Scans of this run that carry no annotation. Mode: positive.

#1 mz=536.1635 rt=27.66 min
mz,intensity
147.0655,4
149.0447,58
167.0552,13
221.0839,13
223.0631,9
225.0425,4
239.0945,7
281.0509,79
299.0615,100
326.9655,7
341.0175,10
344.9756,23
359.0281,14
415.0362,48

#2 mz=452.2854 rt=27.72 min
mz,intensity
279.1927,3
295.1225,4
366.9821,4
389.2230,23
407.2648,100
408.2565,3
433.4565,5
434.3880,30
435.4476,8
443.5288,3

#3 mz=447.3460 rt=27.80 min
mz,intensity
99.1278,14
141.0751,79
148.9279,8
289.1296,100
307.1645,32
343.1137,3
384.3085,5
387.2753,7
402.2703,8
419.5066,7
429.2124,29
430.1800,10
431.1125,81
431.9242,5

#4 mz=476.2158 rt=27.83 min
mz,intensity
135.0273,3
169.0700,3
179.1355,4
327.0326,13
346.2086,6
355.0767,13
369.0884,4
371.0711,100
372.1074,7
379.3170,3
395.1652,9
402.3673,4
413.2960,19
416.2508,11
417.2291,5
418.3142,5
419.4216,5
420.3106,11
431.1865,20
433.1975,5
440.3043,5
457.4239,7
458.3014,32
459.2587,37

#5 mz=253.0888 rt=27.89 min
mz,intensity
95.0975,4
123.0969,7
137.1591,3
151.0976,6
169.0045,6
177.0341,6
179.1234,8
183.1309,3
193.0810,21
194.9979,68
195.9308,5
207.1220,18
209.1125,3
210.9651,100
211.9630,4
217.2513,24
225.2116,4
235.1195,86
236.0967,5

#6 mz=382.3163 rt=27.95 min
mz,intensity
103.0282,100
175.0479,49
319.1871,3
322.2419,8
337.1822,31
347.1355,3
364.2789,29
365.2416,14

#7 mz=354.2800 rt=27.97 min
mz,intensity
103.0680,100
175.0763,68
266.9577,31
309.2148,5
336.3800,9
337.2032,32

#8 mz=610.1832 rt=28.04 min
mz,intensity
149.0448,20
167.0556,3
221.0839,32
239.0945,16
266.9987,6
281.0511,17
285.0096,34
299.0619,21
311.2944,14
344.9764,5
355.0696,100
400.9846,13
415.0362,9
418.9956,7

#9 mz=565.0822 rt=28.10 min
mz,intensity
184.0616,6
235.2448,5
341.3933,7
343.0086,4
357.0701,8
358.0867,16
371.0292,100
393.3530,5
395.3342,5
400.1002,10
403.0729,5
418.1824,4
433.4200,5
449.4425,6
459.3976,24
460.1370,65
471.3133,6
477.2645,5
491.4386,7
504.5555,6
505.3005,8
507.4547,7
519.6080,9
520.5610,10
530.2106,5
546.6887,20
547.4152,31
548.7684,7

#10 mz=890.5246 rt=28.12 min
mz,intensity
591.5862,8
606.2101,21
617.6014,8
662.4380,6
669.5950,7
674.1101,12
678.5825,11
683.6450,9
687.6768,9
705.6619,72
716.5791,9
728.8269,7
730.4845,8
732.2853,9
749.6121,9
754.5437,14
760.4830,9
773.4050,18
789.5096,53
792.7230,8
803.6711,43
804.3528,7
822.6967,11
831.5675,8
832.6646,14
854.6248,12
858.6305,16
872.7389,100

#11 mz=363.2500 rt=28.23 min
mz,intensity
99.1303,37
148.9325,28
247.0045,100
265.0791,15
280.9931,3
305.1751,3
307.1672,6
318.0827,8
319.1924,5
327.0913,4
345.1865,33
346.3049,5

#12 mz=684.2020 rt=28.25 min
mz,intensity
149.0446,30
167.0558,5
221.0842,36
223.0645,4
225.0429,29
239.0945,16
266.9991,4
281.0515,11
285.0099,22
299.0619,13
341.0178,64
355.0695,56
359.0283,100
400.9855,10
418.9970,6
429.0880,31
475.0031,4

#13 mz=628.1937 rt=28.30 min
mz,intensity
206.9816,12
222.9889,39
240.9622,5
297.0707,5
341.2979,25
342.3128,7
355.0650,20
371.0934,100
445.1229,43
593.0824,34
610.9515,11

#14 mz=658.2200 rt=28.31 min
mz,intensity
206.9801,9
208.0351,3
209.0574,3
223.0422,28
224.0564,11
225.0294,16
297.0177,4
299.1114,4
355.0654,21
356.1896,17
357.0668,34
371.0733,60
372.0962,39
373.0883,100
391.1682,4
431.0998,4
445.1360,15
446.1197,10
447.1003,47
447.7864,3
594.1815,5
595.1707,36

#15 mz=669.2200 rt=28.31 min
mz,intensity
339.0914,17
399.2448,19
445.4519,22
447.2067,36
481.8130,17
483.5853,19
527.7430,22
529.2469,22
534.8631,16
536.5931,21
537.4597,16
549.6488,33
571.6110,100
577.5928,18
581.2594,31
595.5021,23
598.7969,23
605.6460,39
606.5443,27
609.5063,41
610.5306,18
611.5303,27
613.3342,75
624.9424,38
634.4753,19
650.4648,42
651.6276,95
653.5874,18

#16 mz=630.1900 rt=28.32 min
mz,intensity
207.0699,4
208.9196,5
222.9826,42
224.0103,13
225.0471,26
342.2561,6
345.3932,4
355.1007,10
356.0643,7
357.1348,13
371.0648,53
372.1602,34
373.0797,100
374.0497,4
390.1674,5
391.1433,4
445.1043,9
446.1807,5
447.0784,34
570.4492,4
594.2812,4
595.2362,58
611.7698,10
612.6306,20
613.2854,12

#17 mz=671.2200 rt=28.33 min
mz,intensity
354.9021,21
367.2763,18
385.3161,16
449.3507,20
489.3234,16
490.1472,22
505.3012,18
506.1555,25
511.4862,18
549.9378,20
573.6236,89
577.5264,16
583.4878,15
590.3946,19
591.6360,18
593.3866,15
608.6265,22
610.7471,22
611.5122,14
612.9664,32
613.7261,34
626.4623,31
628.5723,19
640.9601,15
643.3071,15
653.3925,100
654.3929,55
656.0142,18

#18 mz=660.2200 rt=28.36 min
mz,intensity
207.0811,3
207.9329,5
208.9204,8
222.9684,15
224.0337,13
224.9839,25
225.9879,5
299.0668,3
355.0941,9
356.0506,8
357.0088,33
358.0159,16
359.1404,19
371.1558,18
372.0741,24
373.0928,100
374.0688,55
375.0246,62
446.3551,5
447.0839,28
448.1166,16
449.0999,44
581.1740,4
597.0510,52
642.3325,5

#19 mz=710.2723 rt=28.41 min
mz,intensity
223.0374,36
371.1562,24
445.2982,22
453.5271,16
507.4648,21
524.4805,12
525.4271,21
526.6489,19
537.1927,22
547.0620,13
569.6163,15
592.9225,23
599.1743,12
612.6433,25
622.4064,13
623.4667,36
629.5691,19
636.2307,30
637.2386,12
647.5466,27
650.5674,26
652.4177,20
653.6230,14
665.5060,100
667.5444,26
678.5270,16
692.5837,80
693.5536,23

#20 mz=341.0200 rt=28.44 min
mz,intensity
97.0994,23
109.1339,24
123.0293,20
137.0220,16
139.1415,4
167.1431,4
193.1543,5
209.0133,3
249.2285,12
253.2059,4
267.2147,56
280.2416,5
281.2299,19
282.1887,4
283.1653,6
285.2768,100
295.2751,11
296.1480,5
299.2517,11
305.2459,4
322.2347,16
323.2659,30
324.9459,59
326.1160,16

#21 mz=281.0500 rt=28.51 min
mz,intensity
105.0288,4
109.0391,4
135.0965,4
155.1866,4
167.0536,3
179.0618,4
189.2060,3
207.2662,9
221.1075,92
221.9591,4
223.1179,37
225.0734,3
238.9824,25
245.2434,22
263.2503,100
264.2372,7

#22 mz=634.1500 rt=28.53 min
mz,intensity
616.6705,1
617.5746,2
634.1591,100

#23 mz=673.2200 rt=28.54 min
mz,intensity
263.2528,9
311.3385,11
399.3511,10
468.4301,10
486.7836,15
500.3742,9
508.2342,15
531.7019,15
532.4937,25
543.4647,13
574.9117,13
575.5155,17
578.2176,13
596.2308,11
597.4473,10
599.8981,29
610.0413,15
613.0668,13
615.6982,28
627.2928,28
638.4372,42
640.7581,11
642.9694,13
654.7045,46
655.5620,100
656.4490,33
657.1699,44
658.1188,17

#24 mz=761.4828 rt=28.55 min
mz,intensity
184.0731,100
185.0768,13
219.1740,18

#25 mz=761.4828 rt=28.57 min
mz,intensity
184.0199,10
203.1280,5
219.1394,100
576.5363,9
632.2268,7
687.9238,5
688.5599,13
743.8082,8
744.4570,24

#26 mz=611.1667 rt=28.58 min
mz,intensity
149.0448,29
151.0413,8
187.9012,4
221.0839,38
222.0847,9
223.0798,16
239.0951,17
241.0888,7
266.9975,4
281.0507,13
282.0468,4
283.0490,14
285.0099,30
286.0101,6
287.0059,26
299.0613,16
300.0626,8
301.0591,14
353.8433,5
355.0695,77
356.0700,42
357.0673,100
401.9827,6
402.9792,18
417.0358,13
420.9932,5
422.6695,4
561.1431,5

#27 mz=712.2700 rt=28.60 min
mz,intensity
225.1744,13
264.2925,8
373.1653,12
468.2050,11
526.3726,13
527.3712,16
552.4567,10
571.5461,36
594.4161,9
595.4235,14
601.0871,15
614.5798,23
616.8633,9
618.5535,9
626.5682,12
627.4490,9
631.5172,8
636.6854,14
649.4841,32
650.3777,15
652.7609,8
653.7303,13
656.3977,12
668.4581,15
676.3889,9
678.4723,9
694.4215,100
695.4888,30

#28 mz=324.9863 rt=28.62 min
mz,intensity
111.0581,4
123.1414,9
179.1916,5
181.1006,7
191.1235,4
193.0856,6
197.1647,4
201.1942,6
205.1957,8
213.1602,5
227.1794,3
233.1951,3
235.1389,3
237.2459,4
247.1699,5
252.2031,5
253.0542,7
259.1760,5
265.2106,10
267.2599,10
279.1827,6
280.1821,17
281.1462,6
289.2707,22
290.0866,6
306.3096,13
307.2361,100
308.2083,8

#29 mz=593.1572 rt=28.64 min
mz,intensity
195.0725,18
281.1427,9
309.1609,7
341.1107,7
355.1088,100
371.2092,7
393.3071,7
399.2786,16
452.4945,7
457.0005,6
465.4316,7
479.1746,8
487.7073,16
503.3105,6
506.0891,18
519.4293,9
532.3885,9
533.3372,17
534.9371,25
535.5408,15
547.5506,12
548.4532,12
557.5769,14
574.5189,17
575.4963,70
576.6581,21
584.2180,14
585.0321,22

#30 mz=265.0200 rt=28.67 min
mz,intensity
121.0629,4
123.0889,5
125.0979,4
127.1197,3
131.0352,4
134.9742,3
137.1270,5
149.0876,11
152.9518,7
161.0959,5
163.1829,5
177.0906,8
179.1354,3
183.1603,3
189.1336,6
193.1897,5
205.1165,18
207.1451,11
209.1522,8
219.1909,11
220.1350,3
221.1837,4
223.1206,8
229.2029,25
237.2661,4
247.1303,100
248.0529,11

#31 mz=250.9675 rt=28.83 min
mz,intensity
111.0499,3
113.1257,3
117.0354,9
123.1282,15
137.0973,7
139.1269,10
163.1071,5
175.1553,21
179.2098,5
187.2111,10
191.2162,6
193.8349,4
195.2033,3
205.2128,4
207.0573,5
208.1610,3
209.0844,20
215.1290,21
233.1984,100
234.1322,6

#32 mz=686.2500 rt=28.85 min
mz,intensity
281.1142,9
295.0776,5
340.9978,6
342.0418,3
343.0789,11
355.0615,20
356.1068,7
357.1320,14
371.1686,10
429.0817,47
430.1541,30
431.0872,100
445.0315,7
447.1143,5
545.5336,30
580.8942,3
587.5020,3
588.4846,10
595.1891,3
605.2863,4
623.6172,6
626.4954,5
630.2605,6
640.6042,4
650.4622,3
667.5907,5
668.6701,19
669.6782,4

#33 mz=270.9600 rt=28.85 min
mz,intensity
158.1537,100
159.1077,8
207.9801,8
235.2881,8
254.1130,15

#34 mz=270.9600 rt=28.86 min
mz,intensity
97.0462,4
121.1175,5
138.1809,3
155.1419,3
159.1625,43
179.1985,10
183.1833,9
196.9894,14
209.2481,6
211.1794,46
213.1262,17
214.1392,6
217.1967,3
223.0251,5
225.1286,12
226.0849,8
229.1431,19
235.1272,5
239.2188,10
252.2344,17
253.2296,100
254.2664,24

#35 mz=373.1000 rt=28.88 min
mz,intensity
107.0527,3
149.0450,4
266.9970,3
268.9956,15
270.9764,6
282.0536,3
283.0472,6
283.2629,8
285.0093,28
286.0098,19
287.0064,100
299.0631,4
301.0567,8
357.0670,19

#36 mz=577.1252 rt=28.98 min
mz,intensity
137.0856,10
221.0800,39
239.2823,23
247.2368,10
265.2423,23
277.1806,11
281.0421,29
321.2133,14
355.0743,60
385.4128,15
415.0538,30
445.3529,13
447.2997,12
483.1705,10
489.1638,23
495.2939,10
503.3402,19
513.3854,12
514.4280,11
517.3185,20
518.3881,11
519.3621,21
531.6319,10
541.5002,33
557.8762,11
558.5997,26
559.4390,100
560.3269,37

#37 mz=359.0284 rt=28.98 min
mz,intensity
101.9543,7
168.8165,7
171.9540,8
199.9025,9
228.8571,6
249.2039,8
259.9218,6
266.9901,10
270.9942,11
284.7839,8
287.0065,82
288.0068,27
289.0041,100

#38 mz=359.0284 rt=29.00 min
mz,intensity
121.1336,3
157.0680,3
159.0625,3
197.0522,6
217.0590,4
229.0939,5
231.2238,3
261.1939,3
267.9455,4
269.0416,10
270.0154,13
270.9809,36
280.9820,4
285.2425,6
287.1255,7
295.2149,4
296.1670,12
297.3598,4
299.2508,15
300.0942,3
301.0638,4
303.1422,8
314.2295,24
317.1388,6
341.2633,100
342.2242,17
343.0886,23
349.8823,9

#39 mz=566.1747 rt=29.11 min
mz,intensity
223.1305,13
281.0625,28
297.1122,17
299.0185,25
371.1030,3
372.0954,13
425.4151,6
461.2172,26
478.1883,7
479.3781,4
503.2256,15
508.3188,4
521.0749,100
531.4753,3
547.4587,7
548.4954,19
549.5679,4

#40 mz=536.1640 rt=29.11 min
mz,intensity
147.0656,5
149.0448,61
167.0553,11
221.0839,13
223.0635,10
225.0427,4
239.0945,6
281.0511,81
299.0617,100
326.9655,8
341.0177,10
344.9760,23
359.0283,16
415.0365,45

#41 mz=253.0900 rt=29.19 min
mz,intensity
59.0757,40
123.0765,6
141.1824,5
151.0981,6
169.0135,9
175.0627,3
177.0725,3
179.1191,4
193.1302,18
195.0702,52
197.1596,13
207.2466,12
210.9537,87
217.1894,21
235.1561,100

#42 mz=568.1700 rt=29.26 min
mz,intensity
207.0095,5
223.1497,4
224.0970,5
225.1801,9
281.0972,12
283.0355,16
297.2426,13
299.0464,11
300.1862,5
301.0506,8
373.1467,4
425.4694,6
463.1370,37
481.4030,6
486.2180,4
487.5873,4
489.3957,5
491.0357,7
505.4583,62
506.2485,4
508.4220,4
510.4407,5
522.4761,27
523.2330,100
524.1030,5
532.1302,5
550.3453,26
551.5687,12

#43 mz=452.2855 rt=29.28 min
mz,intensity
318.2501,3
365.2007,4
371.2043,3
378.3036,4
389.3045,11
392.3924,11
394.2210,6
407.2177,100
417.3943,4
434.3174,40
435.3198,27
443.9053,7

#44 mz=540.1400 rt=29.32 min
mz,intensity
282.0673,3
283.0809,4
295.2195,4
351.4051,3
407.5021,4
435.3214,5
449.2019,4
459.4116,9
477.3878,61
482.3100,6
494.2861,6
495.3773,38
505.3570,5
506.3517,6
507.1480,30
522.2035,46
523.1926,100
532.0182,3

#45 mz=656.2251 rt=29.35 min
mz,intensity
206.9867,9
223.0183,22
297.1485,4
355.0919,33
371.0933,100
389.0582,5
429.1015,3
445.1186,37
593.0842,26

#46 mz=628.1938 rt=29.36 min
mz,intensity
207.0926,7
215.1524,3
223.0457,26
269.2655,11
341.2945,100
342.3300,27
355.1711,14
371.2130,73
372.2380,5
389.1782,4
395.3985,4
429.3438,3
433.1942,5
445.1922,35
510.5232,3
523.3004,5
543.6782,3
547.6456,4
564.2009,5
565.0193,5
565.7879,8
568.6550,4
583.5183,5
591.9713,4
593.1746,38
609.7778,11
610.5015,17
611.4213,24

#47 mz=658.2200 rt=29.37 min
mz,intensity
207.0421,10
208.0189,4
209.0266,5
223.0056,26
224.0369,14
225.0260,14
267.1016,6
299.0917,4
355.0656,16
356.0734,10
357.0637,34
371.0662,55
372.0612,39
373.0777,100
391.1742,5
392.3451,8
431.1248,3
445.0975,13
446.1484,11
447.0902,48
517.4898,4
579.1950,3
595.0340,51
595.7382,3
613.2150,4
640.3905,8
641.5654,5

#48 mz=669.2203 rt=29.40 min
mz,intensity
255.2251,18
323.1953,15
337.3315,15
341.3834,24
393.3417,24
430.4566,17
444.4704,16
462.2341,15
481.4512,22
484.4597,80
499.2713,18
532.6276,17
549.4279,22
570.4865,20
571.5621,92
588.6318,16
593.5739,31
595.7296,15
605.5784,22
606.4681,51
609.5435,42
611.4852,49
613.2909,69
624.1544,28
633.3818,20
650.6520,52
651.5324,100
652.4016,22

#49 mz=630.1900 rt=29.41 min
mz,intensity
222.8997,28
283.1458,15
341.3066,38
342.2688,27
343.2986,19
345.3329,32
357.2984,15
371.1189,27
372.2147,28
373.1527,61
377.3018,21
392.2921,32
420.3221,46
445.2467,18
447.0970,26
489.3512,30
497.2145,15
531.4426,21
549.5831,16
567.3794,17
570.3018,28
571.2388,16
572.4119,24
586.4068,22
595.1068,63
611.4808,41
612.4917,100
613.3787,46

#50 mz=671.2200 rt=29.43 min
mz,intensity
165.1677,14
280.1072,16
341.1757,14
343.2427,16
372.1866,12
381.2207,12
415.2304,13
423.3055,12
476.3503,22
506.2258,26
521.4308,13
531.9335,14
541.3293,13
551.5250,30
566.2379,18
573.4667,68
586.3053,17
593.9605,14
595.5758,17
608.4796,16
611.3381,41
612.1461,13
615.3101,13
626.5616,17
652.5306,19
653.4678,100
654.2258,32
660.0433,11

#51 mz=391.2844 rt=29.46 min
mz,intensity
71.0932,16
85.0882,11
113.0516,45
141.0657,12
148.9458,100
166.9547,17
233.0091,31
247.0590,5
251.0622,4
261.0431,50
279.0879,86
289.0900,15
373.1994,5

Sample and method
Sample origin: Mus musculus
Mass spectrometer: LTQ Orbitrap Velos
Study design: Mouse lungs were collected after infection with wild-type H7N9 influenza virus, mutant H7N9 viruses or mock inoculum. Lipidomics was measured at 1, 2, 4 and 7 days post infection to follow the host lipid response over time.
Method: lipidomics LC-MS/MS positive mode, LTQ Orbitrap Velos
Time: 2 days
Material: lung
Data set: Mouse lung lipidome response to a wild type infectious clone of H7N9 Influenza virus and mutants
